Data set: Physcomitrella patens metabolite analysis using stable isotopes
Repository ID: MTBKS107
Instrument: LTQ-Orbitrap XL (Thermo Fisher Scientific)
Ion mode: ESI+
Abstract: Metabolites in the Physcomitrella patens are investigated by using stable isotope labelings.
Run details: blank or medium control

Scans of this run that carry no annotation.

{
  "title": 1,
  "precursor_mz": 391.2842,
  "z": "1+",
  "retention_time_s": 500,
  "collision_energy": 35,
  "peak_list": [[149.043,100],[150.096,55],[279.981,35],[167.003,25],[278.862,17],[168.009,14],[346.988,14],[377.214,5],[113.000,4],[363.408,4],[311.663,4],[259.313,4],[345.810,3],[351.128,3],[355.656,3]]
}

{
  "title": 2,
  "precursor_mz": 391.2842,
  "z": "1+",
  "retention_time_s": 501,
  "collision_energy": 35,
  "peak_list": [[149.023,100],[278.948,33],[166.991,21],[150.128,6],[345.200,4],[259.735,4]]
}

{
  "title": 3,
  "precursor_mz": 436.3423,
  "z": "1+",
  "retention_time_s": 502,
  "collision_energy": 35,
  "peak_list": [[391.176,100]]
}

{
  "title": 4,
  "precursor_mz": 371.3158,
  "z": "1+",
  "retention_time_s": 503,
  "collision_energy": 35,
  "peak_list": [[258.990,100],[129.101,47],[355.172,35],[147.044,34],[110.930,9],[352.916,9]]
}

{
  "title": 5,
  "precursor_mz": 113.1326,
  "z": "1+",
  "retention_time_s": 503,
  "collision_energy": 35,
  "peak_list": [[95.071,100],[85.044,28],[91.872,25],[71.041,20],[57.039,4]]
}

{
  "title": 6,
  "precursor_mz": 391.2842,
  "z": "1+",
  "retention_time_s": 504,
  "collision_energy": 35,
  "peak_list": [[149.018,100],[278.849,38],[167.045,21],[279.828,3],[150.126,3]]
}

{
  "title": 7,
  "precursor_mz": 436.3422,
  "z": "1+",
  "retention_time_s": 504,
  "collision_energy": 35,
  "peak_list": [[390.930,100]]
}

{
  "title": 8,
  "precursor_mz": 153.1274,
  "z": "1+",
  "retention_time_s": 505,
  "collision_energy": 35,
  "peak_list": [[135.054,100],[109.107,56],[95.099,37],[125.054,13],[107.072,11],[93.097,11],[111.117,7],[97.104,5],[112.004,5],[144.090,4]]
}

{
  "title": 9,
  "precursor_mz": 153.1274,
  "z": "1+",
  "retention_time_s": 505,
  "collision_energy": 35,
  "peak_list": [[136.079,100],[110.045,58],[113.131,58],[71.090,25],[126.102,21],[96.108,16],[108.117,12],[109.099,12],[95.108,5],[91.061,4],[114.060,4],[125.058,4],[97.942,3]]
}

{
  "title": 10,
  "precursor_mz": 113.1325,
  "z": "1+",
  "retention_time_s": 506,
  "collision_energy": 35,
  "peak_list": [[95.100,100],[101.128,33],[85.074,18],[71.004,9],[69.012,9],[102.070,5]]
}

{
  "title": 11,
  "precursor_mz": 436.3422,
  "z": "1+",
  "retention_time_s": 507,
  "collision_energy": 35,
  "peak_list": [[390.928,100]]
}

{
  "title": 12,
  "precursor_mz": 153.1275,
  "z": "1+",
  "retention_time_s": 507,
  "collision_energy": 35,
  "peak_list": [[135.097,100],[109.044,57],[95.046,43],[107.117,15],[125.007,10],[111.097,9],[112.026,8],[96.958,8],[126.045,6]]
}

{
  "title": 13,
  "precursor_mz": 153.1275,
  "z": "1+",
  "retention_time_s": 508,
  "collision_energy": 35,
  "peak_list": [[135.970,100],[113.090,61],[110.079,32],[70.983,16],[96.106,14],[126.049,14],[136.947,8],[132.983,5],[57.009,5],[125.098,4],[110.891,4]]
}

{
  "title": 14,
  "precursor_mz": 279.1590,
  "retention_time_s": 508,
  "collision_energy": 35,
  "peak_list": [[204.931,100],[237.835,68],[260.939,25],[149.065,24],[166.979,22],[201.022,11],[235.141,6],[193.044,5],[263.203,4],[251.166,4],[232.961,4]]
}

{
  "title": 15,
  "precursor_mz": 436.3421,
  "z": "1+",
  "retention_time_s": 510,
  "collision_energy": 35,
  "peak_list": [[391.129,100],[390.373,19]]
}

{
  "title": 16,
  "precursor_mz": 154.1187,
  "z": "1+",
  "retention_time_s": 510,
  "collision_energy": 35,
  "peak_list": [[135.987,100],[113.012,51],[110.030,39],[96.080,14],[112.152,13],[126.061,8],[108.111,8],[94.016,5],[97.051,4],[134.146,3]]
}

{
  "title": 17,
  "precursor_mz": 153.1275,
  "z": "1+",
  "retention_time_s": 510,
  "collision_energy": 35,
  "peak_list": [[135.046,100],[109.028,48],[95.101,31],[107.078,11],[125.141,10],[93.124,9],[111.997,7],[126.068,7],[97.078,6]]
}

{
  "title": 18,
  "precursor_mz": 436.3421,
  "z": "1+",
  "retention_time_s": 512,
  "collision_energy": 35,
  "peak_list": [[391.035,100],[390.356,20]]
}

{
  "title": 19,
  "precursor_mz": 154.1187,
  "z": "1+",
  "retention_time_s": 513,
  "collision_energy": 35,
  "peak_list": [[136.019,100],[110.115,61],[113.102,50],[70.958,22],[126.072,18],[91.088,13],[109.126,8],[96.058,8],[95.107,7],[136.916,6],[108.015,6],[98.070,4]]
}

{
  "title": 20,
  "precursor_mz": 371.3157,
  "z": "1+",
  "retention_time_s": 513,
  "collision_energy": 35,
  "peak_list": [[259.146,100],[355.147,80],[147.080,64],[129.070,53],[241.065,22],[111.064,13],[352.901,12],[329.883,11],[311.168,7],[353.908,5],[325.100,5],[326.315,3]]
}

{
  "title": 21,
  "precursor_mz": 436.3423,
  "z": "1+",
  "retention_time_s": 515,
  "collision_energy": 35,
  "peak_list": [[391.007,100]]
}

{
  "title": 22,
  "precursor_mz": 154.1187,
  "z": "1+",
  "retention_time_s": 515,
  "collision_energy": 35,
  "peak_list": [[135.994,100],[113.057,80],[110.038,55],[96.087,20],[71.087,17],[93.995,14],[95.033,12],[91.007,10],[126.058,8],[144.895,8],[136.893,7],[93.113,4],[97.936,4]]
}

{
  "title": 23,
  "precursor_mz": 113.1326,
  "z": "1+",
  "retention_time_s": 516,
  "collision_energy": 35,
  "peak_list": [[95.040,100],[71.012,17],[85.120,12],[56.971,6]]
}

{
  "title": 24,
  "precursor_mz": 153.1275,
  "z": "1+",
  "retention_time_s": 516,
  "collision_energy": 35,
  "peak_list": [[135.149,100],[109.050,48],[125.144,11],[97.079,8],[112.040,5],[126.077,4],[80.972,4]]
}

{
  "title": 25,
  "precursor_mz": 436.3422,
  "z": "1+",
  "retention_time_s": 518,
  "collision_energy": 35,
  "peak_list": [[390.943,100]]
}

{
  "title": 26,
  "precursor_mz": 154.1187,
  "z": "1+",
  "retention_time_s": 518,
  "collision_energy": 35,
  "peak_list": [[136.135,100],[109.990,54],[113.087,47],[71.066,38],[96.059,13],[126.140,12],[90.975,12],[109.017,9],[137.035,7],[141.844,5]]
}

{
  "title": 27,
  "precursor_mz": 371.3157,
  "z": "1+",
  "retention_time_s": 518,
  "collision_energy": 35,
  "peak_list": [[258.986,100],[147.017,46],[240.779,42],[355.043,41],[129.082,35],[352.975,8],[326.285,7],[330.324,6],[111.106,6],[334.804,3]]
}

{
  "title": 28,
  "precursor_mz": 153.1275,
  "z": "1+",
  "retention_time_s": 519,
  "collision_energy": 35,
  "peak_list": [[135.140,100],[109.038,53],[95.023,36],[107.095,10],[125.058,10],[112.015,9],[97.037,8],[111.038,8],[93.040,7]]
}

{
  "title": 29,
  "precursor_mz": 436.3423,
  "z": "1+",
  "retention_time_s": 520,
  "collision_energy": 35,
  "peak_list": [[390.960,100]]
}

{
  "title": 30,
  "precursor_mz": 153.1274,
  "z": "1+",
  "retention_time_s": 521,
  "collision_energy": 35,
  "peak_list": [[136.132,100],[113.022,76],[110.107,42],[133.952,12],[109.082,11],[126.120,9],[141.922,7],[111.994,6],[57.056,6],[92.029,6],[108.127,5],[124.153,5],[137.169,5],[114.094,4],[107.042,3]]
}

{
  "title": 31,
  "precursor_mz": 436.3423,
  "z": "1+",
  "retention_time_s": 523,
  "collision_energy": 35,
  "peak_list": [[391.129,100],[390.420,25]]
}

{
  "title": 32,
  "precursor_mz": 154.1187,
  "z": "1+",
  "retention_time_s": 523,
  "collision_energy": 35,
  "peak_list": [[136.106,100],[113.002,69],[110.089,46],[71.065,18],[125.895,11],[96.093,9],[93.970,6],[134.005,6],[68.963,4],[107.107,3],[93.091,3],[91.053,3]]
}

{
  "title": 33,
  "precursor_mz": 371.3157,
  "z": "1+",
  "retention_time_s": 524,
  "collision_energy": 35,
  "peak_list": [[259.090,100],[147.060,56],[129.074,45],[240.860,41],[355.255,36],[329.993,10],[111.021,10],[353.002,7]]
}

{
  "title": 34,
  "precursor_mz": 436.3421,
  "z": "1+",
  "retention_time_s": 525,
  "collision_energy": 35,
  "peak_list": [[390.915,100]]
}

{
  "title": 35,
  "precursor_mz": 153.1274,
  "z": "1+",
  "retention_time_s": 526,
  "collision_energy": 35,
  "peak_list": [[136.031,100],[113.055,50],[110.140,45],[71.073,20],[95.078,14],[109.008,10],[111.997,9],[142.033,6],[91.898,6],[124.956,6],[98.043,5],[91.064,4],[123.926,4],[126.950,3]]
}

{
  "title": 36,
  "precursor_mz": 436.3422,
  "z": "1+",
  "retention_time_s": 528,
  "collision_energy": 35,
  "peak_list": [[390.941,100]]
}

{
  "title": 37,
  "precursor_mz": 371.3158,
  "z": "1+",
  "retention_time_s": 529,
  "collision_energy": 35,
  "peak_list": [[258.949,100],[355.083,62],[129.054,59],[147.015,50],[240.738,32],[111.146,9],[330.072,8],[353.386,8],[325.193,6],[325.988,6],[333.023,4],[347.823,4]]
}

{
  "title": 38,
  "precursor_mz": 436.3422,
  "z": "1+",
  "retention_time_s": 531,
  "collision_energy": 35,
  "peak_list": [[391.118,100]]
}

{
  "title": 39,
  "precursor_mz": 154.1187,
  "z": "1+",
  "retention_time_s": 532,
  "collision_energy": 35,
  "peak_list": [[136.042,100],[113.030,46],[110.001,43],[126.045,9],[98.047,7],[95.102,6],[56.983,6],[108.094,5],[68.960,4],[94.068,4],[114.056,4],[136.992,3]]
}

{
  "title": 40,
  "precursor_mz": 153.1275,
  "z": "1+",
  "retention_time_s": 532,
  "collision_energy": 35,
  "peak_list": [[135.127,100],[95.010,39],[111.033,12],[124.986,10],[107.113,9],[112.047,9],[97.040,5],[126.015,3]]
}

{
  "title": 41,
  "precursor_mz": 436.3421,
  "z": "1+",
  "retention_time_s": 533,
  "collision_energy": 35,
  "peak_list": [[390.970,100],[390.258,14]]
}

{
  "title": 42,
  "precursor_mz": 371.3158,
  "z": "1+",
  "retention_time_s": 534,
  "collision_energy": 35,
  "peak_list": [[259.123,100],[355.149,65],[129.098,61],[146.987,54],[241.035,36],[111.044,15],[240.187,12],[311.145,10],[353.322,10],[330.039,5],[327.339,4]]
}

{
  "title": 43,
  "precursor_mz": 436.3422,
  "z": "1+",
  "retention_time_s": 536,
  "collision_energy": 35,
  "peak_list": [[390.946,100]]
}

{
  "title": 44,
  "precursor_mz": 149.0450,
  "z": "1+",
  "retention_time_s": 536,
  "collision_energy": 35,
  "peak_list": [[133.073,100],[131.132,6],[107.140,5],[93.096,4]]
}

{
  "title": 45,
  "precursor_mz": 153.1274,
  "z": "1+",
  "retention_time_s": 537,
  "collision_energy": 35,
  "peak_list": [[135.052,100],[109.087,45],[111.098,9],[107.078,8],[93.114,7],[112.076,7],[125.151,6],[97.098,5],[126.025,5],[80.977,4]]
}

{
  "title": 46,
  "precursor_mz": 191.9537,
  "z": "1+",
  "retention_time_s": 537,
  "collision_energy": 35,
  "peak_list": [[176.945,100],[146.018,9],[150.878,8]]
}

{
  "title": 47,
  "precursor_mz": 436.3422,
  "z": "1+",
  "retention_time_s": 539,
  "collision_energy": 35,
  "peak_list": [[390.941,100]]
}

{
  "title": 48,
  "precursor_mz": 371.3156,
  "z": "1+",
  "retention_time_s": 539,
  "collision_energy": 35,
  "peak_list": [[259.101,100],[129.050,57],[355.218,55],[146.979,51],[240.777,32],[352.849,11],[330.098,11],[111.019,5],[353.885,4],[331.035,4],[326.023,3],[257.821,3]]
}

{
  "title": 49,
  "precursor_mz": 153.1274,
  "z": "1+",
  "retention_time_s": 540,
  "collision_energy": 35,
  "peak_list": [[135.036,100],[109.067,61],[95.056,45],[107.142,12],[93.047,12],[124.994,11],[112.100,7],[126.073,6]]
}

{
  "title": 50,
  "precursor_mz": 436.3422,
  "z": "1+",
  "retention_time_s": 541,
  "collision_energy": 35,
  "peak_list": [[390.913,100]]
}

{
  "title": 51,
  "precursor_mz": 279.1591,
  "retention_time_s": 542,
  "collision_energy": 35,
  "peak_list": [[204.978,100],[237.848,44],[149.083,28],[260.920,21],[201.066,15],[167.054,10],[235.088,6],[193.180,3]]
}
